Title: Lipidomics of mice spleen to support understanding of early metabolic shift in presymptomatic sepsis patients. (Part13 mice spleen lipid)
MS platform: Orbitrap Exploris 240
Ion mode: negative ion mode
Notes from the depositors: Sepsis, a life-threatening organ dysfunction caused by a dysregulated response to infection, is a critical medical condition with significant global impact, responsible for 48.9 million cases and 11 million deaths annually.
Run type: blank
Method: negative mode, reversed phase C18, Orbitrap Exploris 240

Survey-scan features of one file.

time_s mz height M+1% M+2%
1263 446.905 4.2e5 - -
1263 249.978 3.6e5 - -
1263 371.901 3.2e5 - -
1263 780.825 1.2e5 41 -
1263 1064.742 1.0e5 - -
1263 1052.771 9.6e4 - -
1263 900.821 9.1e4 - -
1263 795.799 8.8e4 - -
1263 205.988 8.6e4 - -
1263 742.850 7.5e4 - -
1263 462.879 7.3e4 - -
1263 488.828 7.1e4 - -
1263 674.862 7.0e4 - -
1263 922.757 6.7e4 - -
1264 254.917 2.2e5 - -
1264 870.803 1.9e5 39 -
1264 322.904 1.8e5 - -
1264 526.867 1.3e5 - -
1264 764.848 1.2e5 - -
1264 610.827 7.0e4 - -
1264 1080.719 7.0e4 - -
1264 770.801 6.9e4 - -
1264 1018.748 6.6e4 - -
1264 740.784 6.2e4 - -
1264 391.887 5.7e4 - -
1264 378.918 6.7e5 - -
1264 666.842 1.9e5 - -
1264 598.854 1.9e5 - -
1264 696.860 1.5e5 - -
1264 628.873 1.4e5 - -
1264 458.880 1.4e5 - -
1264 928.772 1.3e5 - -
1264 860.784 1.3e5 - -
1264 594.852 1.1e5 - -
1264 390.892 1.1e5 - -
1264 724.809 9.8e4 - -
1264 882.774 8.2e4 - -
1264 572.854 8.2e4 - -
1264 1132.732 8.0e4 - -
1264 906.779 7.8e4 - -
1264 826.817 7.3e4 - -
1264 746.798 7.2e4 - -
1264 396.891 7.0e4 - -
1264 886.778 6.7e4 - -
1265 310.931 4.2e5 - -
1265 712.838 1.3e5 - -
1265 814.785 8.4e4 - -
1265 452.862 7.8e4 - -
1265 504.866 7.4e4 - -
1265 864.785 6.7e4 - -
1265 474.853 6.3e4 - -
1265 542.840 6.2e4 - -
1265 672.798 5.8e4 - -
1266 644.851 1.8e5 - -
1266 530.867 1.4e5 - -
1266 492.898 1.3e5 - -
1266 394.891 9.9e4 - -
1266 876.760 9.8e4 - -
1266 656.824 9.0e4 - -
1266 728.812 7.0e4 - -
1266 944.748 6.8e4 - -
1266 232.922 5.8e4 - -
1266 424.911 1.3e5 - -
1266 588.836 8.7e4 - -
1268 520.849 8.9e4 - -
1268 202.940 7.6e4 - -
1268 592.837 6.6e4 - -
1268 718.792 5.9e4 - -
1269 420.841 8.8e4 - -
1269 410.812 6.4e4 - -
1269 650.807 6.1e4 - -
1270 384.874 9.1e4 - -
1270 660.825 6.1e4 - -
1270 576.863 1.6e5 - -
1270 356.923 1.0e5 - -
1272 916.737 6.4e4 - -
1272 858.768 5.9e4 - -
1273 272.959 1.4e5 27 -
1274 225.897 4.7e5 - -
1274 239.949 4.0e5 - -
1274 352.853 1.4e5 - -
1274 241.946 1.2e5 - -
1275 508.876 2.1e5 - -
1275 706.821 1.1e5 - -
1275 554.869 9.9e4 - -
1275 514.833 9.1e4 - -
1276 203.082 1.2e5 - -
1276 252.927 9.3e4 - -
1276 622.857 9.2e4 - -
1276 582.820 8.2e4 - -
1277 628.809 5.9e4 - -
1280 712.777 5.7e4 - -
1281 644.790 8.5e4 - -
1282 241.946 9.9e4 - -
1282 205.988 6.2e4 - -
